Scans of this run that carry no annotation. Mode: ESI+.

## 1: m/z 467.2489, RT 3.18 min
ions = [(128.1114,170),(149.0982,149),(183.1472,135),(186.1237,194),(221.0049,133),(254.1966,149),(318.2125,210),(319.2181,188),(362.2119,252),(391.1607,145),(425.2327,174),(432.1616,143),(443.1526,135),(467.2458,999)]

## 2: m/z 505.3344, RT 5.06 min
ions = [(178.1035,116),(222.8886,135),(228.9839,149),(327.2344,122),(339.2012,135),(346.0319,112),(365.9932,135),(384.0189,120),(392.9795,120),(396.9379,118),(403.0923,141),(406.7805,124),(409.0770,137),(505.3353,999)]

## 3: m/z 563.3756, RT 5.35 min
ions = [(83.0143,129),(146.0579,101),(166.0912,99),(189.1135,101),(253.1803,118),(284.9361,112),(304.0632,123),(325.0301,93),(376.9039,144),(380.7885,91),(456.9847,137),(487.1051,93),(501.0497,120),(563.3744,999)]

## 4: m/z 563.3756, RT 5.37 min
ions = [(170.0133,114),(261.1560,96),(294.9367,90),(301.1896,122),(305.1700,121),(322.9941,106),(338.2316,90),(375.2040,92),(391.4637,94),(454.1082,108),(484.5421,101),(514.8302,108),(527.7285,126),(563.3795,999)]

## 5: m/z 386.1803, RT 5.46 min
ions = [(131.0006,82),(131.0188,54),(135.0194,45),(201.1239,50),(213.0515,47),(217.1562,194),(232.9896,45),(233.1898,999),(233.2309,107),(234.1948,235),(258.0746,49),(284.1568,55),(291.9344,45),(341.1806,55)]

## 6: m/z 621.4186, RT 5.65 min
ions = [(117.0934,103),(157.0637,109),(162.0200,107),(176.0269,131),(185.9204,101),(246.9937,99),(265.0379,109),(282.8482,103),(321.1353,119),(345.2279,131),(400.0208,159),(443.2949,111),(473.9195,113),(621.4161,999)]

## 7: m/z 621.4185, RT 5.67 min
ions = [(115.0355,149),(158.0096,147),(169.0222,129),(176.1405,118),(197.8450,127),(239.0704,129),(313.1355,127),(361.0021,162),(413.2207,131),(437.8921,145),(461.0054,134),(472.7482,131),(509.9709,123),(621.4191,999)]

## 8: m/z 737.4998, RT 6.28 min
ions = [(120.0809,125),(130.9645,116),(173.1328,123),(175.1290,116),(184.0714,123),(227.1349,140),(330.8477,119),(399.4452,163),(422.2075,112),(433.1175,112),(437.1863,157),(482.2131,121),(601.5074,114),(737.4974,999)]

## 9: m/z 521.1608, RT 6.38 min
ions = [(149.1273,126),(153.1252,93),(205.9794,105),(319.2680,109),(337.2729,999),(338.2766,251),(339.3914,107),(340.3149,109),(389.0172,97),(395.9601,104),(429.0351,112),(431.1334,112),(507.4909,142),(518.3272,100)]

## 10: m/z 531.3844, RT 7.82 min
ions = [(115.0184,91),(124.9986,115),(143.0112,148),(161.0273,77),(216.9780,114),(347.2145,104),(355.1190,94),(367.1198,100),(370.0660,84),(371.1873,76),(373.3389,91),(498.3082,81),(513.3565,81),(531.3866,999)]

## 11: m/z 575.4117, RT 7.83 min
ions = [(124.0869,111),(151.0196,122),(197.2052,122),(198.0799,113),(226.9765,113),(248.0135,105),(248.9630,122),(249.1826,113),(291.0036,120),(291.2342,131),(380.0210,122),(385.1729,129),(401.2387,109),(575.4085,999)]

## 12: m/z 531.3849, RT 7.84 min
ions = [(122.9050,99),(143.0121,119),(147.1193,93),(164.9305,66),(185.1271,70),(225.0452,81),(315.1611,69),(334.1566,72),(336.9860,67),(365.1872,84),(367.9503,89),(459.3418,81),(529.4330,88),(531.3842,999)]

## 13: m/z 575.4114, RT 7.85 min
ions = [(190.0605,153),(227.1285,150),(240.1132,136),(277.1107,156),(298.2505,173),(303.0414,136),(335.2731,142),(351.2523,192),(369.1944,184),(423.2205,181),(425.1693,164),(437.1473,175),(529.6296,150),(575.4103,999)]

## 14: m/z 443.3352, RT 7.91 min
ions = [(81.0574,125),(121.1136,141),(161.1335,125),(164.9229,127),(170.1122,111),(179.1160,148),(187.0067,121),(249.0230,121),(274.2170,116),(341.1891,144),(341.2184,109),(387.3262,118),(441.2811,111),(443.3348,999)]

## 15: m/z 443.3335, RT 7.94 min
ions = [(98.9807,116),(107.0845,85),(113.9783,100),(135.1190,94),(186.9982,94),(189.0098,98),(229.0712,81),(293.1440,85),(316.1714,136),(330.1681,96),(359.2366,85),(441.2943,138),(441.3264,85),(443.3331,999)]

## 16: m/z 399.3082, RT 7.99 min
ions = [(91.0535,200),(93.0693,121),(117.0672,130),(133.0999,155),(147.1168,139),(157.1011,106),(159.0756,114),(171.1165,198),(173.1299,106),(185.0838,133),(213.1328,110),(223.1496,115),(311.2303,133),(399.3058,999)]

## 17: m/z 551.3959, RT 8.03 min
ions = [(112.0321,116),(133.0977,104),(149.0109,104),(197.1195,87),(206.1258,207),(215.1342,96),(243.1386,310),(244.1468,106),(337.2062,99),(374.2559,999),(374.7608,343),(375.2609,189),(377.2648,91),(378.2559,93)]

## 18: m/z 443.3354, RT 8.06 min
ions = [(90.0564,111),(109.0642,120),(142.0569,111),(149.0157,105),(156.0440,113),(184.9475,99),(197.0208,99),(231.0519,91),(278.2270,126),(297.0193,101),(351.1293,103),(366.0386,107),(377.2701,93),(443.3327,999)]

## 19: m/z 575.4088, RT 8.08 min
ions = [(133.0863,93),(137.1321,95),(151.1442,113),(209.1184,92),(215.0235,125),(217.9718,106),(220.9224,92),(225.1110,92),(227.1287,90),(479.3883,93),(527.3771,92),(573.2200,107),(573.3084,133),(575.4106,999)]

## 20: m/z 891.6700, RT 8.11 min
ions = [(175.1921,38),(181.9508,36),(374.7578,43),(377.2675,48),(411.2068,35),(455.2445,38),(468.1392,39),(487.3557,40),(537.3945,999),(538.3306,51),(538.3921,400),(539.2977,34),(539.3923,115),(540.4031,40)]

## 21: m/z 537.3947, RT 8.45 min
ions = [(183.0637,35),(186.9898,31),(229.8628,38),(252.0996,39),(284.3019,35),(285.1865,39),(326.9787,32),(369.2103,48),(401.2660,33),(419.2099,35),(419.3157,39),(535.3080,42),(535.4690,34),(537.3936,999)]

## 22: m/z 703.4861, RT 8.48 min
ions = [(178.9745,116),(183.0288,123),(184.0718,523),(185.0811,146),(282.3135,125),(353.2584,150),(355.2235,125),(371.2470,135),(373.1618,129),(373.2109,999),(373.2647,320),(374.2138,339),(401.2780,125),(686.5274,116)]

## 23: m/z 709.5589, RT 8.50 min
ions = [(236.1592,28),(268.8869,27),(353.2675,999),(354.2697,264),(355.2691,45),(377.3058,49),(378.2943,51),(378.3058,26),(378.3266,31),(379.2807,908),(380.2837,181),(381.2857,60),(383.0962,29),(707.4948,28)]

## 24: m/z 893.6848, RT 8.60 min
ions = [(218.8855,69),(331.7195,78),(361.1682,62),(379.2815,123),(380.2754,119),(380.3156,64),(402.9288,69),(425.1123,63),(533.0851,64),(537.3915,999),(538.3986,376),(538.4777,72),(539.3984,173),(542.6141,72)]

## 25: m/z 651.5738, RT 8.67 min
ions = [(117.0360,999),(118.0385,253),(135.1158,355),(149.1419,194),(175.1340,205),(213.0081,183),(247.2439,180),(265.2529,423),(293.1732,232),(293.2066,603),(361.3191,213),(379.2793,415),(595.5374,345),(648.4190,242)]

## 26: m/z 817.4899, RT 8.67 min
ions = [(184.0361,103),(184.0710,762),(198.0826,99),(339.2818,114),(379.2821,999),(380.2839,321),(389.1722,170),(390.1668,94),(399.1865,90),(415.1879,133),(416.1943,207),(427.1886,110),(445.2000,482),(446.2028,201)]

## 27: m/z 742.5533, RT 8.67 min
ions = [(265.2529,431),(266.2505,206),(339.2902,249),(379.2776,774),(379.3546,233),(380.2827,492),(381.2856,603),(382.2907,504),(385.2619,999),(385.7606,507),(386.2573,801),(413.2162,560),(415.2179,243),(742.5634,333)]

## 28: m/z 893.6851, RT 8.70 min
ions = [(130.0787,50),(178.8866,47),(200.1275,43),(337.2672,40),(379.2784,102),(379.3819,45),(532.2867,48),(537.3936,999),(537.4740,47),(538.3121,68),(538.3976,427),(539.3973,129),(539.4552,40),(540.4013,77)]

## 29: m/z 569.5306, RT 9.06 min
ions = [(81.0679,85),(134.0902,88),(155.1786,89),(283.2763,92),(288.0876,87),(296.2831,91),(306.9155,100),(315.1927,106),(317.2499,198),(322.1799,96),(441.3425,87),(551.5230,148),(552.6708,95),(569.5286,999)]

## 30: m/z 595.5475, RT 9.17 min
ions = [(81.0680,94),(85.0461,92),(89.0444,119),(121.0937,103),(131.0873,142),(149.0983,104),(232.2108,113),(233.2479,88),(289.1382,91),(313.3324,88),(331.3032,88),(577.5328,129),(578.5649,105),(595.5503,999)]

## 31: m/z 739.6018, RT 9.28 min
ions = [(86.0979,144),(144.0708,151),(155.0326,117),(178.8843,159),(184.0834,165),(196.1041,127),(314.1951,119),(345.2800,159),(381.2956,999),(381.3685,129),(382.3003,598),(383.3804,155),(401.3143,117),(584.4348,119)]

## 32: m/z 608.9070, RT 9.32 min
ions = [(87.0469,611),(139.0712,717),(145.0869,999),(233.1724,705),(242.2841,646),(256.2647,681),(367.3566,705),(382.2971,893),(469.1725,776),(471.0086,787),(471.0819,799),(582.8654,740),(588.3926,846),(606.4471,976)]

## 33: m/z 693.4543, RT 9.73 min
ions = [(185.1190,87),(211.0874,133),(251.1064,85),(283.0789,71),(285.9289,68),(399.2975,77),(415.2379,71),(437.2142,104),(458.2261,90),(505.3506,298),(507.3472,71),(539.5432,68),(691.4480,186),(693.4536,999)]

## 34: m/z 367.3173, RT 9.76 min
ions = [(91.0115,192),(114.0758,243),(116.0695,208),(121.0628,219),(137.0271,243),(139.8877,200),(183.1820,192),(184.1653,266),(305.0064,188),(322.1690,184),(324.2454,172),(324.3247,999),(325.3279,180),(327.2231,255)]

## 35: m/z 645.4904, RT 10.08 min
ions = [(87.0430,114),(132.9854,134),(174.0257,155),(273.0951,117),(283.2665,125),(297.3210,110),(336.1620,121),(358.4231,119),(367.9086,127),(459.1972,114),(459.3463,106),(509.3827,102),(518.2639,102),(645.4876,999)]

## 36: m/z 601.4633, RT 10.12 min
ions = [(133.8672,81),(135.0035,102),(146.9050,128),(156.1138,90),(175.0395,81),(178.9961,83),(341.1849,87),(341.2657,135),(361.1570,88),(418.2385,99),(433.3491,95),(434.8152,90),(531.3655,83),(601.4625,999)]

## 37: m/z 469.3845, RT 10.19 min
ions = [(95.0881,98),(143.0823,100),(147.0543,111),(147.1170,116),(176.0640,136),(189.1272,116),(190.9028,129),(235.0974,112),(285.1835,132),(285.8082,98),(289.0942,98),(303.1697,102),(366.3698,125),(469.3849,999)]

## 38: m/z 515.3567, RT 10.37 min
ions = [(121.0584,121),(148.9718,123),(176.1454,112),(184.8850,119),(215.2155,121),(218.9144,117),(276.1582,119),(318.8039,150),(468.4349,123),(469.3264,237),(495.2856,117),(513.3395,117),(513.4140,179),(515.3569,999)]

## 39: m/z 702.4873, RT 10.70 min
ions = [(87.0429,439),(99.0794,419),(138.9067,459),(157.1205,452),(177.1148,405),(181.9545,419),(197.9285,405),(198.8571,466),(215.1368,452),(215.1633,999),(383.1968,398),(441.2586,459),(451.1387,405),(535.0042,466)]

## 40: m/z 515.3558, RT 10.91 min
ions = [(119.0052,163),(170.1303,157),(190.9032,168),(256.2616,155),(280.9266,179),(282.0773,146),(286.9795,190),(318.7913,146),(321.1398,146),(327.8286,160),(354.8800,207),(465.1640,149),(513.4112,185),(515.3555,999)]

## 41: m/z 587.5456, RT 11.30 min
ions = [(96.9245,71),(146.9960,68),(147.1189,84),(216.9188,77),(282.8142,78),(284.8197,84),(285.2900,80),(311.1747,68),(313.1977,77),(409.7635,83),(536.3516,80),(585.2761,77),(585.7264,68),(587.5450,999)]

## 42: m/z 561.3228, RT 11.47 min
ions = [(158.9628,264),(184.8882,219),(249.1446,142),(267.2658,142),(282.2820,142),(309.3335,165),(313.9516,120),(495.2859,126),(515.3163,278),(516.3960,128),(558.4494,122),(559.3840,471),(559.5149,999),(561.3256,370)]

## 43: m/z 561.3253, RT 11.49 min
ions = [(87.0431,166),(121.1002,141),(158.9640,212),(159.0357,133),(176.0650,144),(184.9191,192),(191.0430,157),(221.0081,303),(222.9791,135),(396.1701,161),(515.3125,153),(559.3820,508),(559.5143,999),(561.3259,610)]

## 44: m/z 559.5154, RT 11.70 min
ions = [(90.9739,187),(96.9211,152),(107.9649,147),(158.9648,358),(168.0237,163),(184.8891,280),(226.9644,235),(274.1446,168),(321.1184,176),(330.8390,182),(371.1673,168),(513.3414,168),(515.3229,160),(559.5163,999)]

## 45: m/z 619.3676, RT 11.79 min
ions = [(80.9481,191),(96.9209,181),(124.0493,175),(134.0204,200),(137.1344,217),(239.0826,246),(266.8730,175),(282.0901,204),(417.9172,181),(483.1168,207),(497.2483,213),(594.3956,210),(617.5081,210),(619.3698,999)]

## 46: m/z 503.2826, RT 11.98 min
ions = [(162.9984,110),(198.0828,110),(216.1093,112),(248.8439,113),(272.1074,112),(276.8828,104),(312.0496,108),(399.2394,154),(457.2791,155),(500.3830,108),(501.2193,104),(501.3644,104),(501.4176,165),(503.2790,999)]

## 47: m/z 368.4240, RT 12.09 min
ions = [(80.0563,72),(146.9651,63),(148.0830,49),(166.1579,69),(175.1604,53),(176.0668,64),(176.1537,58),(184.8812,60),(275.1093,50),(307.2641,66),(324.3250,187),(325.3296,83),(329.1178,60),(368.4216,999)]

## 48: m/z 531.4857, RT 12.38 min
ions = [(101.9938,106),(105.0315,113),(107.9670,99),(158.9584,183),(176.0354,109),(187.9977,108),(226.9526,188),(260.9480,111),(328.9996,119),(334.8121,113),(362.1444,104),(528.4380,166),(529.3615,148),(531.4843,999)]

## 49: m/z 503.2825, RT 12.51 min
ions = [(134.0190,109),(162.0480,215),(162.9951,217),(184.8870,230),(196.1877,123),(213.9522,119),(252.8761,107),(262.2045,103),(445.3780,123),(457.2762,281),(459.4086,115),(501.3393,168),(501.3838,117),(503.2786,999)]

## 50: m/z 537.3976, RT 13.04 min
ions = [(145.0235,7),(223.0708,9),(282.2776,13),(287.1657,7),(291.8060,8),(317.7302,7),(319.7931,9),(344.7095,8),(355.3382,8),(369.2123,11),(383.3240,8),(499.5764,7),(526.3806,9),(537.3967,999)]

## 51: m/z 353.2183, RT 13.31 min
ions = [(124.0847,123),(124.1046,123),(134.0484,134),(148.0897,280),(157.0141,114),(213.1243,110),(230.1410,999),(231.1414,119),(234.8841,134),(252.2010,119),(294.1318,132),(324.3605,112),(351.1706,128),(351.2265,112)]

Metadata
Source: Mus musculus
Instrument: maXis
Run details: method: extraction ethanol-water (9:1); C18 positive ESI; health: healthy; sex: female; extract: ethanol-water (9:1); genotype: specific pathogen free
Project: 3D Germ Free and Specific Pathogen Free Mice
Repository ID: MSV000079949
